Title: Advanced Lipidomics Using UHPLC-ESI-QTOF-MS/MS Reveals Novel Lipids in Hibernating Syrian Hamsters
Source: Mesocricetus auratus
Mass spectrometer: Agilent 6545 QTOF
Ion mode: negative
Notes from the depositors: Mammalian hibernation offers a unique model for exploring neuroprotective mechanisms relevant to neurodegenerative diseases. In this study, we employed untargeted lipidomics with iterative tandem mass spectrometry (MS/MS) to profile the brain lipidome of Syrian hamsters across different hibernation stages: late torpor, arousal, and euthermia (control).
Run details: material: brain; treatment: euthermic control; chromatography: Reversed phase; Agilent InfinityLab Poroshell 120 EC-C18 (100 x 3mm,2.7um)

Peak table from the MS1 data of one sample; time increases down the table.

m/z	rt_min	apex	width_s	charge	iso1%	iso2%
892.604	12.03	4.4e3	6	1	49	-
1056.690	12.03	4.2e3	3	1	64	-
974.686	12.03	3.1e3	3	-	-	-
467.409	12.03	2.9e3	14	-	-	-
656.574	12.03	2.8e3	3	-	-	-
734.592	12.03	2.6e3	3	-	-	-
1008.693	12.03	2.0e3	3	-	-	-
1138.694	12.03	2.0e3	2	1	67	-
537.487	12.03	1.9e3	29	-	-	-
794.604	12.03	1.7e3	3	1	61	-
754.655	12.03	1.7e3	3	-	-	-
909.659	12.03	1.6e3	3	-	-	-
620.598	12.03	1.5e3	2	-	-	-
864.578	12.03	1.4e3	4	-	-	-
157.122	12.03	1.4e3	48	-	-	-
929.662	12.03	1.4e3	2	-	-	-
121.028	12.03	1.1e3	2	-	-	-
312.297	12.03	1.1e3	5	-	-	-
984.741	12.03	6.0e3	3	1	62	-
681.529	12.03	3.2e3	8	1	53	-
1062.017	12.03	1.5e3	338	-	-	-
470.278	12.03	1.4e3	6	-	-	-
727.619	12.04	6.4e3	4	1	52	-
701.602	12.04	4.9e3	4	1	43	-
964.706	12.04	4.0e3	3	1	56	-
936.675	12.04	2.8e3	3	1	60	-
998.750	12.04	2.7e3	6	1	73	-
605.477	12.04	2.4e3	24	1	46	-
978.750	12.04	2.2e3	3	1	74	-
974.607	12.04	1.4e3	4	-	-	-
676.545	12.04	1.2e3	6	-	-	-
972.736	12.04	1.2e3	3	-	-	-
600.347	12.04	1.2e3	4	-	-	-
796.666	12.05	7.8e3	3	1	45	-
832.642	12.05	7.2e3	3	1	54	45
778.605	12.05	7.1e3	13	-	-	-
746.591	12.05	6.9e3	3	1	46	-
368.360	12.05	4.7e3	18	-	-	-
720.578	12.05	3.9e3	3	1	48	-
632.597	12.05	3.7e3	4	-	-	-
866.588	12.05	3.7e3	6	-	-	-
938.689	12.05	3.3e3	3	1	57	-
910.658	12.05	2.5e3	4	-	-	-
821.594	12.05	2.3e3	3	-	-	-
693.566	12.05	2.2e3	5	-	-	-
752.604	12.05	2.1e3	4	-	-	-
638.605	12.05	2.1e3	3	-	-	-
663.515	12.05	2.0e3	3	-	-	-
606.582	12.05	1.9e3	2	-	-	-
674.582	12.05	1.9e3	3	-	-	-
823.596	12.05	1.8e3	5	-	-	-
423.297	12.05	1.6e3	29	-	-	-
797.564	12.05	1.6e3	32	-	-	-
694.481	12.05	1.2e3	45	-	-	-
1037.711	12.06	7.0e3	3	1	73	-
621.472	12.06	6.3e3	17	1	42	-
579.516	12.06	6.2e3	3	1	41	-
725.604	12.06	6.0e3	3	1	52	-
636.592	12.06	5.8e3	3	1	49	-
1036.772	12.06	5.2e3	4	1	78	-
699.588	12.06	5.1e3	3	-	-	-
698.587	12.06	5.1e3	2	-	-	-
469.028	12.06	4.8e3	4	-	-	-
700.594	12.06	4.4e3	3	-	-	-
365.266	12.06	4.3e3	366	1	27	-
642.559	12.06	3.6e3	3	1	43	-
1119.714	12.06	3.4e3	3	1	65	-
593.019	12.06	2.9e3	4	-	-	-
672.570	12.06	2.5e3	2	-	-	-
1033.748	12.06	2.1e3	3	-	-	-
1201.717	12.06	2.0e3	2	-	-	-
447.270	12.06	1.8e3	5	-	-	-
429.013	12.06	1.5e3	4	-	-	-
116.972	12.06	1.4e3	3	-	-	-
750.586	12.06	1.3e3	2	-	-	-
689.527	12.07	5.3e3	2	1	46	38
709.607	12.07	4.1e3	3	-	-	-
897.671	12.07	4.0e3	4	-	-	-
337.234	12.07	4.0e3	362	-	-	-
1024.758	12.07	3.5e3	3	1	61	-
287.993	12.07	3.4e3	132	-	-	-
1000.739	12.07	3.3e3	3	1	65	-
948.590	12.07	2.2e3	5	-	-	-
509.456	12.07	2.2e3	22	-	-	-
892.714	12.07	2.1e3	2	-	-	-
682.591	12.07	1.9e3	2	-	-	-
331.263	12.07	1.9e3	3	-	-	-
696.550	12.07	1.6e3	28	-	-	-
593.550	12.07	1.6e3	17	-	-	-
482.428	12.07	1.5e3	20	-	-	-
521.273	12.07	1.5e3	6	-	-	-
675.021	12.07	1.4e3	2	-	-	-
809.581	12.07	1.4e3	8	-	-	-
650.608	12.07	1.3e3	2	-	-	-
1062.787	12.08	1.3e3	2	-	-	-
928.670	12.08	8.0e3	3	1	49	20
853.656	12.08	6.6e3	4	-	-	-
960.741	12.08	6.4e3	2	1	54	-
840.692	12.08	5.3e3	5	1	63	-
896.680	12.08	3.9e3	2	-	-	-
1060.685	12.08	2.3e3	2	-	-	-
978.684	12.08	1.9e3	2	-	-	-
900.710	12.08	1.9e3	4	1	75	-
171.138	12.08	1.4e3	27	-	-	-
710.567	12.08	1.4e3	13	-	-	-
817.575	12.08	1.1e3	8	-	-	-
1026.754	12.09	5.4e3	3	1	61	-
812.616	12.09	4.0e3	2	1	49	-
1084.602	12.09	3.6e3	5	-	-	-
695.546	12.09	3.5e3	24	-	-	-
1572.275	12.09	3.1e3	2	1	103	-
994.716	12.09	2.7e3	3	1	58	-
974.659	12.09	2.3e3	2	1	87	-
751.606	12.09	2.1e3	23	-	-	-
894.613	12.09	1.9e3	8	-	-	-
868.605	12.09	1.9e3	11	-	-	-
1038.780	12.09	1.8e3	4	-	-	-
903.689	12.09	1.7e3	4	-	-	-
1009.746	12.09	1.6e3	2	-	-	-
650.301	12.09	1.4e3	5	-	-	-
187.096	12.09	1.2e3	8	-	-	-
936.580	12.09	1.0e3	4	-	-	-
915.688	12.10	7.6e3	3	1	68	22
817.640	12.10	2.9e3	3	1	46	-
1110.948	12.10	2.7e3	2	1	76	-
786.605	12.10	2.6e3	4	-	-	-
966.687	12.10	2.5e3	3	1	81	-
854.575	12.10	1.6e3	3	-	-	-
934.694	12.10	1.6e3	2	-	-	-
1016.769	12.10	1.4e3	2	-	-	-
1059.764	12.10	1.4e3	4	1	104	-
433.317	12.10	1.2e3	50	-	-	-
972.675	12.10	1.0e3	2	-	-	-
958.628	12.11	8.0e3	3	1	69	28
1610.290	12.11	7.5e3	3	1	97	58
990.682	12.11	6.9e3	3	1	64	19
1072.685	12.11	6.3e3	3	1	60	22
1104.868	12.11	3.5e3	3	1	77	47
908.602	12.11	3.3e3	3	1	58	-
906.603	12.11	2.9e3	3	1	65	-
936.740	12.11	2.7e3	3	1	70	-
1118.884	12.11	2.4e3	3	1	84	46
557.493	12.11	2.4e3	2	-	-	-
926.705	12.11	2.3e3	2	-	-	-
944.656	12.11	2.2e3	4	1	54	-
1082.916	12.11	2.2e3	2	-	-	-
843.655	12.11	2.2e3	2	-	-	-
1152.868	12.11	2.0e3	2	1	75	-
1138.853	12.11	1.9e3	2	-	-	-
1132.899	12.11	1.9e3	3	1	81	-
984.668	12.11	1.8e3	2	-	-	-
523.472	12.11	1.6e3	44	-	-	-
1166.883	12.11	1.6e3	2	-	-	-
959.718	12.11	1.4e3	2	-	-	-
303.231	12.11	1.3e3	2	-	-	-
1132.706	12.11	1.0e3	2	-	-	-
1002.599	12.12	7.7e3	5	1	49	22
841.568	12.12	2.3e3	4	-	-	-
1154.688	12.12	2.2e3	3	-	-	-
493.338	12.12	1.8e3	182	-	-	-
923.572	12.12	1.2e3	3	-	-	-
896.552	12.12	1.1e3	4	-	-	-
305.214	12.13	6.7e3	139	1	20	-
962.757	12.13	3.9e3	3	1	63	-
1085.605	12.13	2.1e3	5	-	-	-
551.503	12.13	1.7e3	39	-	-	-
976.737	12.13	1.6e3	2	-	-	-
739.590	12.13	1.2e3	3	-	-	-
1028.616	12.13	4.0e3	5	1	62	28
867.597	12.13	2.4e3	16	-	-	-
1110.617	12.13	2.3e3	4	1	44	-
914.685	12.13	2.2e3	3	-	-	-
648.285	12.13	1.8e3	4	-	-	-
1196.676	12.13	1.5e3	3	-	-	-
1166.604	12.13	1.5e3	5	-	-	-
824.694	12.13	1.2e3	2	-	-	-
1080.799	12.13	1.1e3	2	-	-	-
949.600	12.13	1.0e3	7	-	-	-
291.199	12.14	8.0e3	135	-	-	-
884.718	12.14	4.2e3	3	1	65	-
631.506	12.14	4.0e3	3	-	-	-
639.512	12.14	3.9e3	3	1	47	38
595.541	12.14	3.8e3	22	1	51	-
861.676	12.14	3.6e3	6	-	-	-
871.626	12.14	2.8e3	11	-	-	-
693.479	12.14	2.0e3	53	-	-	-
891.627	12.14	1.6e3	4	-	-	-
185.154	12.14	1.5e3	135	-	-	-
633.505	12.14	1.4e3	2	-	-	-
1003.755	12.14	1.4e3	2	-	-	-
327.180	12.14	1.0e3	3	-	-	-
134.894	12.14	1.0e3	2	-	-	-
340.329	12.14	9.6e2	2	-	-	-
422.299	12.15	4.6e3	164	-	-	-
834.657	12.15	2.9e3	4	1	53	52
798.681	12.15	2.4e3	2	1	54	-
771.643	12.15	1.8e3	2	-	-	-
697.610	12.15	1.8e3	2	-	-	-
972.629	12.15	1.2e3	3	-	-	-
725.451	12.15	1.1e3	5	-	-	-
577.395	12.15	9.2e2	9	-	-	-
449.327	12.16	5.9e3	222	-	-	-
668.618	12.16	5.4e3	3	1	47	-
695.635	12.16	5.0e3	4	1	29	-
899.694	12.16	2.6e3	2	1	60	-
970.668	12.16	2.4e3	2	-	-	-
768.669	12.16	1.9e3	4	1	62	-
984.741	12.16	1.9e3	2	1	67	-
309.279	12.16	1.8e3	4	-	-	-
415.306	12.16	1.8e3	3	-	-	-
701.572	12.16	1.5e3	8	-	-	-
744.623	12.16	1.4e3	3	-	-	-
418.325	12.16	1.3e3	2	-	-	-
974.609	12.16	9.6e2	12	-	-	-
1030.783	12.17	7.9e3	3	1	61	28
924.674	12.17	4.3e3	4	1	61	-
954.750	12.17	2.6e3	2	1	66	-
836.697	12.17	2.3e3	4	-	-	-
884.676	12.17	1.3e3	5	-	-	-
974.688	12.17	1.1e3	4	-	-	-
728.621	12.17	9.9e2	3	-	-	-
981.771	12.18	6.3e3	3	1	37	-
1034.709	12.18	5.5e3	3	1	51	-
738.658	12.18	2.4e3	5	1	44	-
1056.690	12.18	2.3e3	3	-	-	-
1062.777	12.18	1.1e3	3	-	-	-
855.656	12.18	1.0e3	2	-	-	-
902.853	12.18	7.8e3	3	1	66	28
1006.782	12.18	7.4e3	3	1	62	22
726.540	12.18	5.4e3	3	1	41	90
698.629	12.18	3.9e3	3	1	45	-
924.805	12.18	3.1e3	4	1	63	-
1011.762	12.18	3.0e3	5	-	-	-
938.821	12.18	2.8e3	4	1	61	-
736.644	12.18	2.5e3	3	1	51	-
972.806	12.18	2.4e3	3	1	80	-
746.641	12.18	2.3e3	4	1	50	-
130.943	12.18	2.2e3	4	-	-	-
958.789	12.18	2.2e3	3	1	66	-
986.820	12.18	1.9e3	3	1	57	-
1036.771	12.18	1.8e3	3	-	-	-
786.626	12.18	1.6e3	5	-	-	-
948.593	12.18	1.5e3	10	-	-	-
725.647	12.18	1.1e3	2	-	-	-
702.573	12.18	1.0e3	4	-	-	-
734.592	12.19	5.7e3	4	1	42	-
620.598	12.19	4.0e3	3	1	45	-
664.623	12.19	3.9e3	4	1	45	-
158.974	12.19	3.3e3	6	-	-	-
650.609	12.19	2.2e3	3	-	-	-
778.653	12.19	2.0e3	2	-	-	-
701.602	12.19	1.3e3	5	-	-	-
720.605	12.19	1.3e3	3	-	-	-
704.624	12.19	1.2e3	3	-	-	-
633.017	12.19	9.6e2	2	-	-	-
1038.786	12.20	4.2e3	3	1	78	-
715.617	12.20	1.6e3	3	-	-	-
690.638	12.20	1.4e3	3	-	-	-
742.653	12.20	1.3e3	4	-	-	-
806.987	12.20	1.1e3	352	-	-	-
1024.680	12.20	9.6e2	4	-	-	-
854.708	12.21	5.5e3	5	1	55	17
745.631	12.21	2.1e3	6	-	-	-
1037.777	12.21	2.0e3	5	-	-	-
976.772	12.21	1.6e3	3	-	-	-
1052.720	12.22	7.9e3	3	1	59	22
910.695	12.22	7.2e3	3	1	58	19
826.632	12.22	6.2e3	4	1	43	-
732.650	12.22	5.5e3	4	1	49	-
1074.701	12.22	5.3e3	3	1	66	-
992.698	12.22	3.8e3	3	1	73	-
793.655	12.22	3.3e3	4	1	54	-
1156.703	12.22	2.7e3	2	1	60	-
988.676	12.22	2.5e3	3	1	64	-
908.632	12.22	2.4e3	3	1	67	-
914.728	12.22	2.0e3	4	1	46	-
1198.692	12.22	1.9e3	2	1	65	-
946.672	12.22	1.3e3	2	-	-	-
1280.695	12.22	1.3e3	2	-	-	-
1061.778	12.22	1.1e3	2	-	-	-
665.527	12.22	1.1e3	5	-	-	-
601.342	12.22	9.4e2	19	-	-	-
860.666	12.23	5.6e3	5	-	-	-
960.637	12.23	2.6e3	3	1	64	-
911.643	12.23	1.9e3	3	1	66	-
885.629	12.23	1.8e3	3	-	-	-
882.619	12.23	1.8e3	4	1	58	-
917.704	12.23	1.6e3	3	-	-	-
810.610	12.23	1.4e3	6	-	-	-
1469.946	12.23	1.3e3	2	1	89	-
101.060	12.23	1.0e3	6	-	-	-
964.622	12.23	9.3e2	2	-	-	-
876.671	12.23	6.3e3	2	1	56	41
800.616	12.23	5.5e3	4	1	52	-
833.629	12.23	5.2e3	3	-	-	-
900.714	12.23	4.9e3	3	1	55	-
852.609	12.23	3.4e3	4	1	55	-
904.692	12.23	2.6e3	6	-	-	-
982.717	12.23	2.2e3	3	1	59	-
934.611	12.23	1.6e3	4	1	58	-
986.757	12.24	2.9e3	3	1	69	-
878.626	12.24	2.6e3	4	1	59	-
789.627	12.24	1.3e3	113	-	-	-
409.404	12.25	6.0e3	30	-	-	-
396.392	12.25	3.6e3	24	-	-	-
1026.776	12.25	2.9e3	4	1	79	-
883.687	12.25	2.7e3	4	1	65	-
1110.770	12.25	1.6e3	2	1	79	-
1048.757	12.25	1.2e3	5	1	76	-
637.416	12.25	9.2e2	9	-	-	-
1052.788	12.26	2.3e3	4	1	72	-
579.534	12.26	1.8e3	17	1	43	-
651.557	12.26	1.4e3	4	-	-	-
1136.786	12.26	1.3e3	2	-	-	-
898.733	12.27	3.0e3	3	-	-	-
581.529	12.27	2.8e3	3	-	-	-
677.569	12.27	2.1e3	4	1	46	-
565.519	12.27	1.9e3	34	1	46	-
1010.703	12.27	1.8e3	5	1	67	-
1496.966	12.27	1.2e3	4	-	-	-
928.700	12.28	5.8e3	4	1	54	21
954.721	12.28	5.7e3	3	1	71	-
926.692	12.28	4.3e3	3	1	54	-
899.683	12.28	2.8e3	4	1	67	-
1036.724	12.28	2.2e3	3	1	80	-
1046.775	12.28	1.5e3	2	-	-	-
669.567	12.28	1.4e3	2	-	-	-
972.679	12.28	1.3e3	2	-	-	-
894.620	12.28	9.9e2	2	-	-	-
944.649	12.28	9.3e2	2	-	-	-
741.603	12.28	5.0e3	4	1	49	19
626.359	12.28	3.0e3	4	1	47	-
1092.706	12.28	1.0e3	5	-	-	-
758.632	12.28	9.9e2	3	-	-	-
1058.706	12.28	9.1e2	2	-	-	-
902.685	12.29	7.9e3	5	1	67	-
532.471	12.29	3.5e3	22	-	-	-
648.628	12.29	3.4e3	3	1	43	-
984.688	12.29	3.3e3	5	1	53	-
781.588	12.29	2.1e3	7	-	-	-
1066.690	12.29	1.8e3	5	1	46	-
925.697	12.29	1.6e3	2	-	-	-
721.599	12.29	1.3e3	5	-	-	-
728.558	12.29	1.0e3	5	-	-	-
782.686	12.29	9.3e2	2	-	-	-
695.582	12.30	5.1e3	4	-	-	-
691.544	12.30	4.1e3	4	1	54	40
884.717	12.30	2.6e3	3	1	61	-
658.589	12.30	1.7e3	3	-	-	-
736.607	12.30	1.4e3	2	-	-	-
331.263	12.30	1.3e3	2	-	-	-
1004.768	12.31	7.0e3	3	1	67	-
759.613	12.31	2.5e3	6	-	-	-
755.651	12.31	1.7e3	5	-	-	-
1521.975	12.31	1.4e3	6	1	105	-
824.695	12.31	1.0e3	2	-	-	-
752.676	12.32	4.1e3	3	1	58	-
774.622	12.32	3.4e3	3	-	-	-
652.612	12.32	2.2e3	5	-	-	-
660.628	12.32	1.5e3	3	-	-	-
653.623	12.32	1.1e3	3	-	-	-
1086.772	12.32	9.7e2	2	-	-	-
1030.783	12.33	8.0e3	3	1	69	-
723.625	12.33	7.5e3	3	-	-	-
696.605	12.33	4.9e3	2	-	-	-
724.637	12.33	4.5e3	4	1	38	-
780.634	12.33	3.2e3	4	1	44	-
702.614	12.33	3.2e3	4	1	49	-
954.749	12.33	2.9e3	2	1	60	-
410.407	12.33	2.2e3	30	-	-	-
1112.785	12.33	1.0e3	2	-	-	-
670.590	12.33	5.0e3	3	1	49	43
729.634	12.33	4.8e3	4	1	49	-
664.624	12.33	3.3e3	3	1	49	-
748.607	12.33	3.1e3	3	1	66	-
734.665	12.33	3.0e3	3	1	42	-
666.637	12.33	2.4e3	4	-	-	-
727.619	12.33	2.4e3	5	1	69	-
779.635	12.33	2.3e3	5	-	-	-
700.601	12.33	2.2e3	3	1	50	-
1493.944	12.33	1.8e3	3	1	69	-
634.613	12.33	1.6e3	3	-	-	-
1006.782	12.34	4.6e3	4	1	64	-
842.708	12.34	4.4e3	3	1	58	21
1471.961	12.34	2.8e3	4	1	82	-
902.726	12.34	1.7e3	2	-	-	-
732.626	12.34	1.4e3	4	-	-	-
1008.797	12.35	5.7e3	3	1	61	22
1012.772	12.35	4.2e3	3	1	63	-
982.781	12.35	2.8e3	3	1	49	-
424.423	12.35	2.7e3	31	-	-	-
878.684	12.35	2.1e3	3	1	52	45
871.687	12.35	2.0e3	3	-	-	-
759.643	12.35	1.7e3	3	1	53	-
171.065	12.35	1.6e3	191	-	-	-
678.639	12.35	1.6e3	4	1	49	-
892.682	12.35	1.3e3	3	-	-	-
905.702	12.35	1.2e3	2	-	-	-
1088.786	12.35	9.4e2	2	-	-	-
854.708	12.36	6.9e3	3	1	51	15
